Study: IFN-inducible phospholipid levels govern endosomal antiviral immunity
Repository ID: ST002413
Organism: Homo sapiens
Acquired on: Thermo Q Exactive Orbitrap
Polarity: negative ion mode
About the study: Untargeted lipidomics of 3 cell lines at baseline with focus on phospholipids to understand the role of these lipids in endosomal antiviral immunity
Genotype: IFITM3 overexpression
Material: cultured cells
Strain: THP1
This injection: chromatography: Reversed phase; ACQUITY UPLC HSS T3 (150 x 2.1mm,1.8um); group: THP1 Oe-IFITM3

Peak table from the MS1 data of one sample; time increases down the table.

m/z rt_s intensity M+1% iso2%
628.058 53 2.2e5 18 -
606.076 54 6.7e6 19 5
565.050 54 4.4e6 18 5
611.147 54 3.3e6 26 25
558.066 54 1.6e6 18 -
304.062 54 1.1e6 - -
305.070 54 1.1e6 24 -
302.535 54 3.7e5 20 -
667.067 54 3.5e5 32 51
275.089 54 2.7e5 - -
333.030 54 1.6e5 27 -
482.104 56 7.7e5 20 8
445.054 57 8.0e5 - -
173.009 57 6.0e5 - -
566.108 57 4.0e5 - -
259.023 58 5.1e6 8 2
426.024 58 3.6e6 11 4
425.082 58 3.1e6 14 8
444.034 58 2.9e6 - -
404.055 58 2.6e6 - -
402.996 58 2.0e6 10 3
362.052 58 1.8e6 12 -
322.046 58 1.4e6 10 -
421.007 58 1.2e6 - -
357.001 58 1.1e6 - -
333.060 58 6.8e5 11 -
347.042 58 5.6e5 12 -
653.142 58 4.7e5 - -
505.990 58 4.4e5 - -
300.050 58 3.4e5 - -
402.012 58 3.2e5 - -
523.059 58 3.0e5 - -
274.105 58 2.9e5 - -
709.124 58 2.6e5 23 -
482.963 58 2.2e5 - -
338.067 58 2.1e5 - -
630.114 58 1.5e5 - -
306.077 60 8.6e7 11 4
194.946 60 2.6e7 - -
176.936 60 2.0e7 - -
191.020 60 1.9e7 7 1
346.057 60 1.4e7 10 2
174.040 60 1.0e7 7 1
323.030 60 8.6e6 11 2
245.044 60 4.4e6 7 -
272.090 60 3.6e6 10 -
441.051 60 2.0e6 28 -
196.895 60 1.8e6 - -
343.073 60 1.7e6 25 -
158.925 60 1.7e6 - -
244.023 60 1.4e6 - -
288.067 60 1.0e6 - -
178.884 60 9.9e5 - -
290.089 60 7.7e5 - -
308.099 60 6.7e5 - -
267.073 60 6.5e5 - -
168.990 60 6.3e5 - -
254.079 60 5.5e5 - -
229.012 60 5.4e5 - -
188.056 60 5.4e5 8 -
168.006 60 4.7e5 - -
362.104 60 4.5e5 14 -
288.085 60 4.4e5 - -
313.045 60 3.9e5 - -
331.073 60 3.9e5 - -
289.034 60 3.7e5 - -
320.064 60 3.4e5 17 -
314.907 60 3.3e5 - -
193.035 60 3.2e5 - -
338.990 60 3.1e5 - -
211.002 60 2.7e5 - -
210.089 60 2.7e5 - -
161.045 60 2.4e5 - -
302.053 60 2.1e5 - -
218.067 60 2.1e5 - -
324.094 60 1.9e5 - -
294.051 60 1.7e5 - -
205.035 60 1.6e5 - -
171.006 60 1.6e5 - -
195.051 61 9.6e6 7 -
214.049 61 2.4e6 - -
168.043 61 1.6e6 - -
242.080 61 1.5e6 - -
217.083 61 7.5e5 - -
163.840 61 7.1e5 - -
187.072 61 3.4e5 - -
154.928 62 7.0e6 - -
218.104 62 4.4e6 - -
156.925 62 2.4e6 - -
216.929 62 1.4e6 - -
328.060 62 1.4e6 - -
165.837 62 6.7e5 - -
150.886 63 1.6e6 - -
338.939 65 4.5e6 - -
420.942 65 3.5e6 - -
502.946 65 3.3e6 - -
340.936 65 3.0e6 - -
584.949 65 3.0e6 - -
422.939 65 2.2e6 - -
198.976 65 2.1e6 - -
266.964 65 1.9e6 - -
504.943 65 1.9e6 - -
239.078 65 1.5e6 - -
570.934 65 1.2e6 - -
260.977 65 6.6e5 - -
268.961 65 6.4e5 - -
200.973 65 6.3e5 - -
225.062 65 3.2e5 - -
362.983 66 1.1e7 9 32
444.987 66 9.9e6 - -
526.990 66 9.1e6 14 31
608.994 66 7.3e6 18 29
280.980 66 6.9e6 - -
690.997 66 5.5e6 19 30
773.001 66 3.9e6 19 35
348.967 66 3.4e6 - -
512.974 66 3.3e6 - -
282.959 66 3.3e6 - -
594.978 66 3.2e6 15 30
430.971 66 3.2e6 - -
446.984 66 3.1e6 - -
676.981 66 3.0e6 17 27
364.962 66 2.7e6 - -
282.977 66 2.1e6 - -
446.966 66 2.1e6 - -
758.985 66 1.9e6 22 40
179.056 66 1.8e6 - -
840.988 66 1.6e6 - -
528.969 66 1.6e6 - -
460.961 66 1.5e6 - -
830.959 66 1.3e6 - -
912.962 66 1.0e6 - -
350.964 66 9.7e5 - -
832.957 66 9.1e5 - -
432.950 66 8.8e5 - -
432.968 66 8.8e5 - -
378.957 66 7.9e5 - -
662.966 66 7.5e5 - -
914.960 66 7.0e5 - -
580.962 66 7.0e5 - -
994.964 66 7.0e5 - -
632.955 66 6.8e5 - -
610.972 66 6.7e5 - -
514.953 66 6.5e5 - -
846.933 66 6.2e5 - -
528.948 66 6.1e5 - -
764.930 66 5.9e5 - -
462.958 66 5.8e5 - -
842.986 66 5.3e5 - -
200.955 66 5.2e5 - -
928.937 66 4.8e5 - -
744.969 66 4.4e5 - -
446.945 66 4.0e5 - -
618.939 66 4.0e5 - -
380.954 66 3.6e5 - -
550.952 66 3.2e5 - -
530.945 66 3.1e5 - -
752.912 66 2.5e5 - -
458.077 66 2.4e5 - -
296.954 66 2.2e5 - -
455.015 67 1.5e7 13 3
523.003 67 2.9e6 14 -
855.004 67 2.5e6 21 37
440.999 67 2.4e6 11 -
358.996 67 2.0e6 - -
706.971 67 1.9e6 - -
542.964 67 1.9e6 9 33
624.967 67 1.9e6 - -
788.974 67 1.6e6 - -
937.007 67 1.6e6 - -
276.993 67 1.4e6 - -
870.978 67 1.4e6 24 46
952.981 67 1.1e6 25 -
922.991 67 1.1e6 30 -
1019.010 67 8.4e5 - -
1004.994 67 8.0e5 - -
708.971 67 7.6e5 - -
610.951 67 7.0e5 - -
626.967 67 6.9e5 - -
774.959 67 6.8e5 - -
692.953 67 6.7e5 - -
1034.985 67 6.1e5 - -
790.972 67 5.5e5 - -
1101.014 67 5.4e5 - -
1116.988 67 5.1e5 - -
939.008 67 4.9e5 - -
886.955 67 4.0e5 - -
694.955 67 3.9e5 - -
1183.019 67 3.9e5 - -
1036.983 67 3.5e5 - -
858.960 67 2.6e5 - -
755.000 67 2.5e5 - -
387.028 68 5.6e7 11 2
469.031 68 4.5e7 13 3
305.024 68 4.1e7 9 2
551.034 68 3.8e7 16 4
633.038 68 2.7e7 18 5
715.041 68 2.1e7 21 6
223.020 68 1.8e7 7 1
373.012 68 1.5e7 9 2
537.019 68 1.4e7 15 4
619.022 68 1.2e7 17 5
567.008 68 1.2e7 17 9
797.045 68 1.1e7 21 7
649.012 68 1.1e7 18 9
291.009 68 1.0e7 8 -
701.026 68 9.9e6 20 6
485.005 68 9.8e6 14 7
731.015 68 8.8e6 21 11
403.001 68 7.0e6 12 7
879.048 68 6.6e6 24 9
813.019 68 6.2e6 19 11
783.029 68 5.8e6 22 8
634.996 68 4.7e6 18 10
552.993 68 4.6e6 15 7
717.000 68 4.4e6 19 11
895.022 68 4.3e6 21 9
865.033 68 4.1e6 24 10
961.051 68 4.0e6 28 -
209.004 68 3.3e6 7 -
799.003 68 3.1e6 20 11
977.026 68 2.7e6 28 -
881.007 68 2.6e6 23 15
605.007 68 2.5e6 15 -
947.036 68 2.4e6 28 -
687.010 68 2.3e6 21 -
388.986 68 2.0e6 10 -
1043.055 68 1.9e6 27 -
664.986 68 1.8e6 18 22
963.010 68 1.7e6 28 17
769.013 68 1.5e6 21 -
1029.039 68 1.4e6 25 -
910.997 68 1.4e6 - -
1059.030 68 1.4e6 - -
851.017 68 1.1e6 - -
1125.057 68 8.9e5 - -
1141.033 68 8.6e5 - -
306.982 68 8.3e5 - -
866.990 68 7.9e5 36 -
896.980 68 7.4e5 32 -
1111.042 68 6.9e5 - -
856.962 68 6.4e5 - -
1127.015 68 6.4e5 - -
938.963 68 6.0e5 - -
978.983 68 5.3e5 39 -
1209.019 68 4.7e5 - -
1015.024 68 4.6e5 - -
1087.000 68 4.4e5 - -
1075.004 68 4.1e5 - -
804.949 68 3.4e5 - -
968.956 68 3.4e5 - -
1124.975 68 3.3e5 - -
640.941 68 3.3e5 - -
1020.964 68 2.9e5 - -
722.946 68 2.9e5 - -
1102.968 68 2.7e5 - -
872.935 68 2.4e5 - -
169.301 68 2.2e5 - -
940.965 68 2.1e5 - -
919.004 68 2.0e5 - -
470.989 70 3.1e6 12 6
320.998 70 2.9e6 10 7
746.990 70 1.8e6 22 17
582.982 70 1.6e6 18 -
828.994 70 1.3e6 25 21
702.984 70 1.2e6 22 -
500.979 70 1.0e6 - -
1045.013 70 1.0e6 - -
732.974 70 1.0e6 - -
538.977 70 9.7e5 - -
620.981 70 9.6e5 - -
933.020 70 8.9e5 27 -
156.990 70 8.8e5 - -
814.977 70 8.8e5 - -
784.987 70 8.2e5 - -
993.000 70 8.1e5 - -
650.970 70 7.5e5 - -
568.967 70 6.3e5 - -
418.976 70 5.4e5 - -
948.994 70 5.1e5 58 -
456.974 70 5.0e5 - -
1060.987 70 4.4e5 - -
486.963 70 3.4e5 - -
510.073 70 3.2e5 - -
238.994 70 3.1e5 - -
913.001 70 2.3e5 - -
1058.944 70 2.3e5 - -
1097.029 70 2.2e5 - -
756.083 70 2.1e5 - -
964.966 70 2.0e5 - -
1140.947 70 2.0e5 - -
700.944 71 3.5e5 - -
672.996 71 3.4e5 - -
428.069 71 3.3e5 - -
894.939 71 3.0e5 - -
1030.996 71 2.9e5 74 -
798.921 71 2.9e5 - -
718.959 71 2.3e5 - -
674.080 71 1.8e5 - -
852.974 71 1.8e5 - -
770.971 71 1.7e5 - -
544.943 72 5.9e5 - -
462.940 72 5.8e5 - -
380.936 72 5.7e5 - -
596.956 72 4.0e5 - -
626.945 72 3.6e5 - -
426.984 72 3.3e5 - -
374.970 72 3.0e5 - -
194.989 72 2.9e5 - -
716.916 72 2.6e5 - -
530.928 72 2.4e5 - -
634.912 72 2.2e5 - -
606.965 72 2.0e5 - -
688.969 72 1.9e5 - -
612.929 72 1.9e5 - -
524.961 72 1.9e5 - -
536.935 72 1.7e5 - -
340.917 72 1.6e5 - -
178.972 73 1.5e6 - -
268.943 73 1.1e6 - -
350.947 73 9.1e5 - -
298.933 73 5.8e5 - -
345.017 73 3.9e5 - -
448.924 73 3.1e5 - -
366.920 73 3.1e5 - -
427.020 73 2.8e5 - -
344.980 73 2.7e5 - -
418.934 73 2.1e5 - -
413.005 73 2.0e5 - -
500.938 73 1.8e5 - -
262.977 73 1.7e5 - -
258.914 73 1.7e5 - -
342.897 73 1.6e5 - -
164.957 75 4.2e5 - -
168.043 75 3.0e5 - -
284.917 75 2.6e5 - -
331.001 75 2.5e5 - -
336.931 75 2.3e5 - -
254.927 75 2.1e5 - -
260.893 75 2.0e5 - -
263.013 75 1.7e5 - -
246.961 75 1.6e5 - -
216.929 76 1.7e5 - -
164.071 80 6.0e5 9 -
203.083 80 2.7e5 - -
203.033 80 2.1e5 - -
212.091 80 1.9e5 - -
168.989 83 1.8e5 - -
609.185 83 1.6e5 31 -
242.177 101 6.3e5 14 -
201.026 145 4.2e5 - -
217.003 160 4.8e5 7 -
235.974 160 4.2e5 - -
234.976 160 3.1e5 7 -
202.988 174 1.8e5 - -
318.981 188 1.8e5 8 -
368.978 218 2.9e5 7 -
447.136 219 3.5e5 20 4
179.071 221 3.7e5 12 -
223.029 255 2.5e5 3 11
401.304 282 1.6e5 27 -
265.149 291 5.2e7 13 4
553.287 291 5.2e5 - -
350.127 291 4.9e5 13 3
589.358 291 4.9e5 - -
365.074 291 2.6e5 - -
531.305 291 2.2e5 - -
347.152 291 2.1e5 17 -
298.158 291 2.0e5 - -
333.137 291 1.8e5 10 -
241.191 291 1.6e5 - -
297.154 300 1.1e6 - -
309.175 322 1.0e6 16 -
312.173 331 7.9e5 - -
311.170 334 4.2e6 - -
313.166 334 1.9e5 - -
353.202 338 7.0e5 17 4
397.228 345 3.4e5 21 4
441.255 351 1.7e5 23 4
233.155 359 2.0e5 18 -
293.181 360 9.7e5 14 4
199.170 362 4.7e5 13 -
325.186 366 5.2e6 20 2
407.267 367 2.0e5 22 5
327.181 368 2.2e5 20 3
337.207 393 3.4e5 18 -
339.201 400 5.0e6 21 4
585.346 408 3.9e5 40 8
381.233 408 2.3e5 23 4
509.290 411 2.2e5 28 5
205.160 428 2.1e5 16 -
301.219 439 2.7e5 21 3
277.218 450 3.5e5 20 2
599.323 452 4.6e5 29 7
524.302 456 1.7e5 27 6
540.333 458 4.1e5 29 5
554.349 458 4.0e5 29 6
227.202 459 1.6e6 16 1
327.234 466 1.7e5 22 -
539.338 467 2.4e5 29 6
